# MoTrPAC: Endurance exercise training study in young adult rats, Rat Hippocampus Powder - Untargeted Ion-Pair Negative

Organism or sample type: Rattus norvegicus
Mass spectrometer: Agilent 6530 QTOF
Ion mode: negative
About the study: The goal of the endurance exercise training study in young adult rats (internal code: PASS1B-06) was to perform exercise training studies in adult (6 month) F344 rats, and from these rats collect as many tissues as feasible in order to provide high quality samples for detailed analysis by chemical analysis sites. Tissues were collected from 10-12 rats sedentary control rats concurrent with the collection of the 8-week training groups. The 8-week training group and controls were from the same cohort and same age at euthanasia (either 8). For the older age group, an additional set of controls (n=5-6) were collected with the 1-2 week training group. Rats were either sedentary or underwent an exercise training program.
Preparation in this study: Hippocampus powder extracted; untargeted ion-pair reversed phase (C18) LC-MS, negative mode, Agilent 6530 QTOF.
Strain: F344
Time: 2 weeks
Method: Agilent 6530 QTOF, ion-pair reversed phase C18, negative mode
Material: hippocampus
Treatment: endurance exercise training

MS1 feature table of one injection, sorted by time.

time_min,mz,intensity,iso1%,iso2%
6.88,666.075,1.8e3,-,-
6.88,1056.169,1.8e3,-,-
6.88,1095.768,1.5e3,102,-
6.88,667.077,1.4e3,-,-
6.90,1040.201,3.6e3,48,27
6.90,1133.762,2.9e3,105,-
6.90,738.041,1.8e3,-,-
6.90,1103.747,1.7e3,107,-
6.90,361.997,1.6e3,-,-
6.90,739.040,1.5e3,-,-
6.90,1066.223,1.3e3,93,-
6.90,711.136,1.1e3,-,-
6.91,498.103,4.6e3,33,-
6.91,1073.785,4.5e3,110,-
6.91,1122.771,3.5e3,120,-
6.91,1084.774,3.1e3,92,-
6.91,143.047,2.9e3,-,-
6.91,920.243,2.0e3,69,-
6.91,330.060,1.7e3,-,-
6.91,129.019,1.7e3,-,-
6.91,1018.224,1.6e3,-,-
6.91,1144.755,1.5e3,97,-
6.91,1142.764,1.5e3,-,-
6.91,962.188,1.1e3,-,-
6.93,166.018,4.5e3,-,-
6.93,191.020,4.1e3,-,-
6.93,1037.198,3.3e3,42,38
6.93,653.114,3.0e3,-,-
6.93,612.065,2.6e3,-,-
6.93,1140.772,2.2e3,128,-
6.93,1151.762,2.1e3,-,-
6.93,1063.187,2.1e3,85,-
6.93,741.040,1.7e3,-,-
6.93,740.035,1.5e3,-,-
6.93,427.038,1.2e3,-,-
6.93,1129.777,1.2e3,102,-
6.93,228.099,1.2e3,-,-
6.95,941.129,3.2e3,33,29
6.95,1092.166,3.0e3,54,-
6.95,473.989,2.1e3,-,-
6.95,314.063,2.0e3,-,-
6.95,1188.193,2.0e3,-,-
6.95,1054.215,2.0e3,83,-
6.95,621.150,1.7e3,-,-
6.95,324.087,1.6e3,-,-
6.95,805.138,1.3e3,-,-
6.95,767.057,1.0e3,-,-
6.96,998.145,4.3e3,55,81
6.96,1098.180,3.7e3,47,-
6.96,730.112,3.4e3,29,-
6.96,749.087,3.4e3,33,-
6.96,1070.181,2.9e3,44,34
6.96,595.203,2.5e3,-,-
6.96,936.197,2.3e3,-,-
6.96,1114.150,1.8e3,-,-
6.96,607.964,1.7e3,-,-
6.96,987.188,1.6e3,-,-
6.96,935.110,1.4e3,-,-
6.96,1190.763,1.4e3,-,-
6.96,937.031,1.3e3,-,-
6.96,915.048,1.3e3,-,-
6.96,1110.138,1.2e3,-,-
6.98,552.044,4.5e3,-,-
6.98,1031.988,4.4e3,-,-
6.98,456.018,4.3e3,-,-
6.98,448.112,3.5e3,-,-
6.98,288.121,3.5e3,-,-
6.98,785.082,3.3e3,32,-
6.98,1015.087,3.0e3,-,-
6.98,629.116,2.4e3,-,-
6.98,791.100,2.3e3,-,-
6.98,875.090,2.2e3,-,-
6.98,701.986,2.0e3,-,-
6.98,244.960,2.0e3,-,-
6.98,1132.120,1.8e3,66,63
6.98,753.181,1.8e3,-,-
6.98,883.061,1.8e3,-,-
6.98,957.095,1.7e3,-,-
6.98,803.054,1.7e3,-,-
6.98,498.055,1.6e3,-,-
6.98,1059.180,1.6e3,-,-
6.98,508.103,1.5e3,-,-
6.98,585.979,1.5e3,-,-
6.98,650.020,1.5e3,-,-
6.98,901.031,1.4e3,-,-
6.98,611.146,1.3e3,-,-
6.98,1075.110,1.3e3,-,-
6.98,1091.071,1.1e3,-,-
6.98,987.055,1.0e3,-,-
6.98,643.129,1.0e3,-,-
6.99,446.098,4.6e3,21,-
6.99,903.092,4.3e3,32,-
6.99,589.993,3.2e3,-,-
6.99,538.026,2.7e3,-,-
6.99,1031.052,2.5e3,-,-
6.99,680.000,2.2e3,-,-
6.99,819.997,2.2e3,-,-
6.99,865.161,2.1e3,-,-
6.99,300.048,2.0e3,-,-
6.99,889.077,2.0e3,-,-
6.99,618.189,1.9e3,-,-
6.99,618.885,1.9e3,-,-
6.99,1196.157,1.8e3,-,-
6.99,979.085,1.8e3,-,-
6.99,1143.039,1.8e3,-,-
6.99,1149.069,1.7e3,-,-
6.99,634.046,1.6e3,-,-
6.99,448.019,1.4e3,-,-
6.99,1129.023,1.4e3,-,-
6.99,679.106,1.4e3,-,-
6.99,919.058,1.3e3,-,-
6.99,665.984,1.3e3,-,-
6.99,853.079,1.2e3,-,-
6.99,1135.049,1.1e3,-,-
6.99,557.302,1.1e3,-,-
6.99,656.048,1.0e3,-,-
7.01,558.078,4.1e3,-,-
7.01,672.003,3.4e3,-,-
7.01,210.911,2.9e3,-,-
7.01,1001.069,2.9e3,51,-
7.01,708.003,2.7e3,-,-
7.01,560.010,2.6e3,-,-
7.01,813.975,2.2e3,-,-
7.01,1009.065,2.1e3,-,-
7.01,805.981,1.8e3,-,-
7.01,484.912,1.7e3,-,-
7.01,807.062,1.7e3,-,-
7.01,222.978,1.6e3,-,-
7.01,995.049,1.6e3,-,-
7.01,963.111,1.6e3,-,-
7.01,178.885,1.6e3,-,-
7.01,746.039,1.5e3,-,-
7.01,917.973,1.4e3,-,-
7.01,512.913,1.4e3,-,-
7.01,799.962,1.3e3,-,-
7.01,947.955,1.3e3,-,-
7.01,953.976,1.3e3,-,-
7.01,723.967,1.2e3,-,-
7.01,938.030,1.2e3,-,-
7.01,304.984,1.1e3,-,-
7.03,378.932,2.9e3,-,-
7.03,490.930,2.3e3,-,-
7.03,356.953,2.2e3,-,-
7.03,596.009,2.1e3,-,-
7.03,933.937,1.8e3,-,-
7.03,341.004,1.4e3,-,-
7.03,506.894,1.3e3,-,-
7.03,624.907,1.3e3,-,-
7.03,486.049,1.3e3,-,-
7.03,693.986,1.2e3,-,-
7.03,768.027,1.1e3,-,-
7.03,880.018,9.9e2,-,-
7.04,110.986,3.9e3,-,-
7.04,692.055,1.6e3,-,-
7.04,362.988,1.4e3,-,-
7.06,550.112,2.2e3,-,-
7.08,474.980,1.7e3,-,-
7.08,496.961,1.3e3,-,-
7.11,229.012,3.9e3,-,-
7.13,347.103,4.5e3,-,-
7.13,1032.189,3.0e3,-,-
7.13,672.259,2.5e3,-,-
7.13,686.157,1.8e3,-,-
7.13,504.999,1.0e3,-,-
7.14,914.101,2.2e3,-,-
7.14,991.165,1.8e3,-,-
7.14,916.035,1.5e3,-,-
7.14,1086.135,1.4e3,79,-
7.14,459.030,1.3e3,-,-
7.14,369.086,1.1e3,-,-
7.14,928.117,1.1e3,-,-
7.16,328.937,2.8e3,-,-
7.16,818.057,2.3e3,-,-
7.16,856.097,2.1e3,-,-
7.16,894.051,2.0e3,-,-
7.16,96.971,2.0e3,-,-
7.16,812.042,1.8e3,-,-
7.16,243.028,1.4e3,-,-
7.16,673.091,1.1e3,-,-
7.18,576.031,4.7e3,-,-
7.18,468.129,4.5e3,-,-
7.18,601.078,3.4e3,66,-
7.18,820.091,2.2e3,-,-
7.18,408.013,1.6e3,-,-
7.18,832.103,1.5e3,-,-
7.18,699.081,1.5e3,-,-
7.18,730.089,1.3e3,-,-
7.18,809.155,1.1e3,76,-
7.19,700.076,2.4e3,38,-
7.19,578.026,2.2e3,-,-
7.19,1131.237,1.4e3,62,-
7.19,943.624,1.2e3,-,-
7.19,1061.618,1.0e3,98,-
7.21,1015.638,3.8e3,86,-
7.21,951.606,1.8e3,-,-
7.21,1023.620,1.5e3,-,-
7.21,798.028,1.3e3,-,-
7.21,356.058,1.2e3,-,-
7.21,319.042,1.1e3,-,-
7.21,1076.115,1.0e3,-,-
